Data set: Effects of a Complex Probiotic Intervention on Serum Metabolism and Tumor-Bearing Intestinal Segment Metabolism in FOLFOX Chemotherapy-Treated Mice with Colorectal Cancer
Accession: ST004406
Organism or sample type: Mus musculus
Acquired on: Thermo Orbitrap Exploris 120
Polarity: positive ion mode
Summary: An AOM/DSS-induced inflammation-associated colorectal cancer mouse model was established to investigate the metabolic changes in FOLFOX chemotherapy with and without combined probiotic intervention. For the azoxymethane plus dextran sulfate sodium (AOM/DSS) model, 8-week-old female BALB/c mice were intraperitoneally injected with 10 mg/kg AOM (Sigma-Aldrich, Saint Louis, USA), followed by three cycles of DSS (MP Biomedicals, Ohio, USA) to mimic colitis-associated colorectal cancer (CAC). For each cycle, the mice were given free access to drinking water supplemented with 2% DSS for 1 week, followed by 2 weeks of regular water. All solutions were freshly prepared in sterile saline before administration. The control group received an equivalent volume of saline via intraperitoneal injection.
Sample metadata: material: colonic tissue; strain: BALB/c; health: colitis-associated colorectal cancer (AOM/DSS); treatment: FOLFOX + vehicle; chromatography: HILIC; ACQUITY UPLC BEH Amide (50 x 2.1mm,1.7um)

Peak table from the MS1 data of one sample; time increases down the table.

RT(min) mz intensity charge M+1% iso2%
3.37 544.906 5.6e5 - - -
3.37 734.851 4.3e5 - - -
3.37 588.871 4.1e5 - - -
3.37 533.951 3.3e5 - - -
3.37 701.916 3.3e5 - - -
3.37 198.070 3.1e5 - - -
3.37 966.796 3.1e5 - - -
3.37 878.855 2.8e5 - - -
3.37 679.935 2.7e5 - - -
3.37 794.873 2.5e5 - - -
3.38 462.878 1.5e6 - - -
3.38 676.812 1.1e6 - - -
3.38 462.902 1.1e6 - - -
3.38 546.886 1.0e6 - - -
3.38 484.885 8.6e5 - - -
3.38 630.867 8.5e5 - - -
3.38 524.904 8.0e5 - - -
3.38 506.867 7.5e5 - - -
3.38 530.828 6.5e5 - - -
3.38 628.888 6.5e5 - - -
3.38 252.928 6.4e5 - - -
3.38 782.775 5.3e5 - - -
3.38 380.899 5.3e5 - - -
3.38 208.938 4.7e5 - - -
3.38 882.814 4.3e5 - - -
3.38 904.796 3.3e5 - - -
3.38 626.883 3.3e5 - - -
3.38 880.835 3.2e5 - - -
3.38 712.871 3.1e5 - - -
3.38 778.828 2.7e5 - - -
3.38 917.767 2.7e5 - - -
3.38 212.936 2.4e5 - - -
3.38 391.989 2.4e5 - - -
3.38 844.775 2.3e5 - - -
3.39 402.882 2.6e6 - - -
3.39 424.864 2.6e6 - - -
3.39 318.900 2.4e6 - - -
3.39 486.865 2.3e6 - - -
3.39 570.847 2.0e6 - - -
3.39 632.847 1.8e6 1 15 -
3.39 548.865 1.7e6 1 14 -
3.39 526.883 1.5e6 1 13 -
3.39 464.882 1.4e6 - - -
3.39 716.829 1.3e6 - - -
3.39 266.098 1.3e6 - - -
3.39 592.829 1.2e6 - - -
3.39 906.777 1.1e6 - - -
3.39 968.776 8.9e5 - - -
3.39 800.811 8.8e5 - - -
3.39 884.793 8.6e5 1 27 -
3.39 738.810 8.4e5 - - -
3.39 652.849 8.1e5 - - -
3.39 486.840 8.1e5 - - -
3.39 822.793 7.8e5 - - -
3.39 614.811 7.4e5 - - -
3.39 552.810 7.4e5 - - -
3.39 694.847 6.4e5 - - -
3.39 1052.757 6.0e5 - - -
3.39 736.832 5.8e5 - - -
3.39 758.815 4.8e5 - - -
3.39 125.021 4.8e5 - - -
3.39 692.866 4.1e5 - - -
3.39 358.892 4.1e5 - - -
3.39 672.852 3.8e5 - - -
3.39 796.852 3.6e5 - - -
3.39 833.784 3.5e5 - - -
3.39 335.926 3.1e5 - - -
3.39 608.886 2.8e5 - - -
3.39 864.783 2.6e5 - - -
3.39 612.832 2.5e5 - - -
3.39 634.816 2.3e5 - - -
3.39 439.920 2.0e5 - - -
3.39 902.818 2.0e5 - - -
3.39 820.813 1.9e5 - - -
3.39 932.704 1.8e5 - - -
3.39 964.815 1.8e5 - - -
3.40 446.846 2.4e6 - - -
3.40 654.829 1.5e6 1 16 -
3.40 508.846 1.2e6 - - -
3.40 590.850 8.2e5 - - -
3.40 698.794 7.8e5 - - -
3.40 760.793 6.1e5 - - -
3.40 674.833 6.0e5 - - -
3.40 568.868 5.9e5 - - -
3.40 544.881 5.3e5 - - -
3.40 329.007 5.2e5 - - -
3.40 262.981 4.8e5 - - -
3.40 1136.738 4.1e5 - - -
3.40 1032.747 4.0e5 - - -
3.40 568.842 4.0e5 - - -
3.40 895.783 3.4e5 - - -
3.40 636.792 3.4e5 - - -
3.40 979.767 3.1e5 - - -
3.40 426.987 3.0e5 - - -
3.40 1074.741 3.0e5 - - -
3.40 818.834 3.0e5 - - -
3.40 344.984 3.0e5 - - -
3.40 1030.774 2.9e5 - - -
3.40 85.028 2.5e5 - - -
3.40 1116.727 2.3e5 - - -
3.40 720.775 2.0e5 - - -
3.41 319.895 8.5e5 - - -
3.41 203.139 6.9e5 - - -
3.41 290.884 6.1e5 - - -
3.41 247.004 5.0e5 - - -
3.41 798.831 4.5e5 - - -
3.41 332.895 4.3e5 - - -
3.41 359.888 3.8e5 - - -
3.41 990.757 3.5e5 - - -
3.41 714.850 3.1e5 - - -
3.41 948.765 2.8e5 - - -
3.41 658.775 2.8e5 - - -
3.41 1158.723 1.7e5 - - -
3.43 142.086 3.9e5 - - -
3.43 375.957 2.6e5 - - -
3.43 401.898 1.9e5 - - -
3.43 487.862 1.8e5 - - -
3.43 571.844 1.7e5 - - -
3.44 210.133 4.9e5 - - -
3.44 425.859 2.6e5 - - -
3.45 645.879 3.0e5 - - -
3.45 667.861 2.9e5 - - -
3.45 729.861 2.0e5 - - -
3.45 605.861 2.0e5 - - -
3.45 543.861 2.0e5 - - -
3.46 331.932 1.7e6 - - -
3.46 265.960 9.2e5 - - -
3.46 307.970 8.6e5 - - -
3.46 371.924 8.4e5 - - -
3.46 347.963 7.6e5 - - -
3.46 437.896 7.1e5 - - -
3.46 132.070 6.9e5 - - -
3.46 129.066 5.9e5 - - -
3.46 413.935 5.8e5 - - -
3.46 160.133 5.0e5 - - -
3.46 415.914 3.7e5 - - -
3.46 453.927 3.6e5 - - -
3.46 202.006 3.2e5 - - -
3.46 477.889 3.2e5 - - -
3.46 519.899 2.9e5 - - -
3.46 389.974 2.8e5 - - -
3.46 499.896 2.8e5 - - -
3.46 583.878 2.8e5 - - -
3.46 539.915 2.6e5 - - -
3.46 561.897 2.5e5 - - -
3.46 159.996 2.4e5 - - -
3.46 495.938 2.4e5 - - -
3.46 477.914 2.1e5 - - -
3.46 174.148 2.1e5 - - -
3.46 186.149 2.0e5 - - -
3.46 225.967 1.9e5 - - -
3.46 350.937 1.7e5 - - -
3.46 643.900 1.7e5 - - -
3.47 116.082 2.6e6 1 4 -
3.47 204.123 8.3e5 - - -
3.47 85.132 7.1e5 - - -
3.47 160.097 4.8e5 - - -
3.47 76.039 4.8e5 - - -
3.47 119.118 3.8e5 - - -
3.47 132.085 3.4e5 - - -
3.47 231.134 1.7e5 - - -
3.48 99.055 1.9e6 - - -
3.48 190.144 1.3e6 1 8 -
3.48 126.102 1.0e6 - - -
3.48 125.082 7.5e5 - - -
3.48 130.097 7.4e5 - - -
3.48 250.892 6.3e5 - - -
3.48 137.071 3.0e5 - - -
3.48 253.924 2.8e5 - - -
3.48 78.956 2.6e5 - - -
3.48 332.193 2.3e5 - - -
3.48 103.069 2.0e5 - - -
3.48 85.076 2.0e5 - - -
3.48 74.071 1.9e5 - - -
3.49 212.974 4.6e5 - - -
3.49 190.992 4.5e5 - - -
3.49 127.123 3.5e5 - - -
3.49 113.082 2.8e5 - - -
3.49 75.055 2.0e5 - - -
3.49 132.066 2.0e5 - - -
3.49 189.970 1.8e5 - - -
3.50 244.129 1.7e6 1 9 -
3.50 246.108 1.2e6 - - -
3.50 142.134 1.2e6 - - -
3.50 166.053 6.1e5 - - -
3.50 367.143 4.3e5 - - -
3.50 132.071 3.6e5 - - -
3.50 102.066 3.0e5 - - -
3.50 295.934 2.6e5 - - -
3.50 230.124 2.6e5 - - -
3.50 384.150 2.5e5 - - -
3.50 234.108 2.2e5 - - -
3.50 217.991 2.2e5 - - -
3.50 196.009 2.0e5 - - -
3.50 229.962 1.7e5 - - -
3.52 188.176 2.4e6 1 11 -
3.52 199.119 4.3e5 - - -
3.52 184.920 2.8e5 - - -
3.52 243.109 1.9e5 - - -
3.52 111.055 1.8e5 - - -
3.52 270.156 1.7e5 - - -
3.53 230.113 1.1e6 - - -
3.53 332.095 7.7e5 - - -
3.53 330.191 5.3e5 - - -
3.53 354.077 5.0e5 - - -
3.53 310.113 4.7e5 - - -
3.53 288.166 4.7e5 - - -
3.53 400.989 4.3e5 - - -
3.53 274.092 3.2e5 - - -
3.53 402.969 3.1e5 - - -
3.53 157.061 2.5e5 - - -
3.53 227.114 2.5e5 - - -
3.53 289.186 2.4e5 - - -
3.53 248.149 2.1e5 - - -
3.53 175.108 1.8e5 - - -
3.53 424.951 1.7e5 - - -
3.53 88.021 1.6e5 - - -
3.54 213.022 2.5e6 1 6 -
3.54 253.015 2.4e6 - - -
3.54 406.132 2.3e6 1 18 -
3.54 241.095 2.3e6 - - -
3.54 263.077 2.2e6 - - -
3.54 381.073 1.9e6 1 11 -
3.54 178.107 1.8e6 1 8 -
3.54 273.043 1.5e6 1 9 -
3.54 318.986 1.1e6 - - -
3.54 295.025 1.1e6 - - -
3.54 379.007 1.0e6 - - -
3.54 465.056 6.2e5 - - -
3.54 204.032 5.8e5 - - -
3.54 611.124 4.4e5 - - -
3.54 549.124 4.2e5 - - -
3.54 297.999 3.9e5 - - -
3.54 463.076 3.6e5 - - -
3.54 231.032 3.3e5 - - -
3.54 385.256 3.0e5 - - -
3.54 256.094 2.7e5 - - -
3.54 120.011 2.6e5 - - -
3.54 525.076 2.2e5 - - -
3.54 487.038 2.1e5 - - -
3.54 284.135 2.1e5 - - -
3.54 160.108 2.0e5 - - -
3.54 547.059 1.9e5 - - -
3.54 255.145 1.8e5 - - -
3.54 288.203 1.8e5 - - -
3.55 101.071 1.8e6 - - -
3.55 185.032 1.4e6 - - -
3.55 207.014 1.1e6 - - -
3.55 337.109 7.8e5 - - -
3.55 444.068 6.7e5 - - -
3.55 441.094 5.8e5 - - -
3.55 612.120 5.7e5 - - -
3.55 151.048 5.3e5 - - -
3.55 375.065 5.0e5 - - -
3.55 422.106 4.8e5 - - -
3.55 276.018 4.6e5 - - -
3.55 152.031 4.3e5 - - -
3.55 279.051 4.2e5 - - -
3.55 102.055 3.8e5 - - -
3.55 709.345 3.2e5 - - -
3.55 443.074 2.7e5 - - -
3.55 231.108 2.5e5 - - -
3.55 131.047 2.2e5 - - -
3.55 521.283 2.0e5 - - -
3.55 171.077 1.9e5 - - -
3.56 486.115 4.2e5 - - -
3.56 105.068 3.6e5 - - -
3.56 80.049 3.4e5 - - -
3.56 141.077 1.8e5 - - -
3.57 106.050 1.6e6 - - -
3.57 316.175 9.9e5 1 18 -
3.57 318.065 9.8e5 - - -
3.57 267.134 6.6e5 - - -
3.57 345.076 6.5e5 - - -
3.57 150.014 6.1e5 - - -
3.57 145.108 5.6e5 - - -
3.57 215.139 5.3e5 - - -
3.57 109.102 4.7e5 - - -
3.57 203.114 4.6e5 - - -
3.57 340.046 4.2e5 - - -
3.57 264.144 4.0e5 - - -
3.57 123.055 3.1e5 - - -
3.57 143.092 3.1e5 - - -
3.57 513.127 3.1e5 - - -
3.57 232.017 2.5e5 - - -
3.57 128.082 2.4e5 - - -
3.57 73.059 2.2e5 - - -
3.57 173.103 1.9e5 - - -
3.57 424.029 1.8e5 - - -
3.57 367.057 1.7e5 - - -
3.58 318.191 2.6e6 1 16 -
3.58 283.083 2.5e6 1 10 -
3.58 133.061 2.1e6 - - -
3.58 177.024 1.5e6 - - -
3.58 255.097 1.4e6 1 11 -
3.58 159.168 7.6e5 - - -
3.58 220.105 5.4e5 - - -
3.58 247.129 4.8e5 - - -
3.58 276.155 4.1e5 - - -
3.58 189.123 2.5e5 - - -
3.58 145.097 2.4e5 - - -
3.58 209.128 2.3e5 - - -
3.58 216.134 2.2e5 - - -
3.58 238.999 2.1e5 - - -
3.59 244.075 2.4e6 1 9 -
3.59 261.101 2.1e6 - - -
3.59 231.170 1.3e6 - - -
3.59 745.420 1.2e6 1 37 -
3.59 288.228 9.9e5 - - -
3.59 299.057 9.4e5 - - -
3.59 262.128 8.5e5 - - -
3.59 213.098 6.3e5 - - -
3.59 131.081 4.1e5 - - -
3.59 304.198 3.9e5 - - -
3.59 236.079 2.4e5 - - -
3.59 337.981 1.8e5 - - -
3.59 168.113 1.7e5 - - -
3.60 95.060 1.6e6 - - -
3.60 174.112 3.7e5 - - -
3.60 114.077 3.4e5 - - -
3.60 250.891 2.9e5 - - -
3.62 132.102 1.9e6 1 7 -
3.62 360.202 8.2e5 - - -
3.62 171.113 3.0e5 - - -
3.62 310.999 2.6e5 - - -
3.63 259.140 1.8e6 - - -
3.63 277.151 7.6e5 - - -
3.63 228.996 3.5e5 - - -
3.63 206.102 2.5e5 - - -
3.63 301.151 2.2e5 - - -
3.63 371.113 1.9e5 - - -
3.63 186.149 1.8e5 - - -
3.63 188.128 1.7e5 - - -
3.64 304.175 2.2e6 1 14 -
3.64 171.088 1.3e6 - - -
3.64 157.083 6.2e5 - - -
3.64 260.027 5.5e5 - - -
3.64 238.045 5.5e5 - - -
3.64 189.005 5.2e5 - - -
3.64 353.031 5.0e5 - - -
3.64 216.063 4.9e5 - - -
3.64 331.049 4.4e5 - - -
3.64 174.149 4.0e5 - - -
3.64 172.133 3.7e5 - - -
3.64 290.944 2.5e5 - - -
3.64 168.076 2.5e5 - - -
3.64 171.095 2.3e5 - - -
3.64 203.139 2.1e5 - - -
3.64 190.119 1.8e5 - - -
3.64 173.092 1.7e5 - - -
3.65 184.980 1.3e6 - - -
3.65 385.129 9.2e5 - - -
3.65 107.967 7.3e5 - - -
3.65 362.217 5.9e5 - - -
3.65 224.972 5.5e5 - - -
3.65 162.998 4.9e5 - - -
3.65 442.277 4.0e5 - - -
3.65 269.957 3.2e5 - - -
3.65 189.160 2.1e5 - - -
3.65 240.946 1.7e5 - - -
3.66 184.133 5.0e5 - - -
3.66 214.112 4.2e5 - - -
3.66 188.993 4.1e5 - - -
3.66 578.305 2.4e5 - - -
3.66 329.219 2.4e5 - - -
3.66 239.014 2.3e5 - - -
3.66 198.124 1.8e5 - - -
3.66 117.102 1.7e5 - - -
3.67 100.076 8.5e5 - - -
3.67 245.150 7.0e5 - - -
3.67 260.160 4.6e5 - - -
3.68 161.130 2.5e6 - - -
3.68 448.143 2.0e6 1 11 -
3.68 521.139 4.0e5 - - -
3.68 381.043 3.4e5 - - -
3.68 464.118 3.0e5 - - -
3.69 362.095 2.2e6 - - -
3.69 365.069 1.5e6 - - -
3.69 622.173 1.4e6 - - -
3.69 125.001 1.2e6 - - -
3.69 86.096 4.5e5 - - -
3.69 403.134 4.5e5 - - -
3.69 132.113 4.1e5 - - -
3.69 446.160 4.0e5 - - -
3.69 71.073 3.5e5 - - -
3.69 124.998 3.2e5 - - -
3.69 164.930 3.0e5 - - -
3.69 407.116 2.8e5 - - -
3.69 533.121 2.2e5 - - -
3.69 491.247 2.0e5 - - -
3.69 142.035 1.8e5 - - -
3.71 189.123 2.3e6 - - -
3.71 361.088 2.3e6 - - -
3.71 477.170 2.1e6 - - -
3.71 455.188 2.1e6 - - -
3.71 404.130 1.5e6 - - -
3.71 384.065 1.5e6 1 20 -
3.71 262.103 1.5e6 - - -
3.71 386.120 1.2e6 - - -
3.71 432.221 1.1e6 - - -
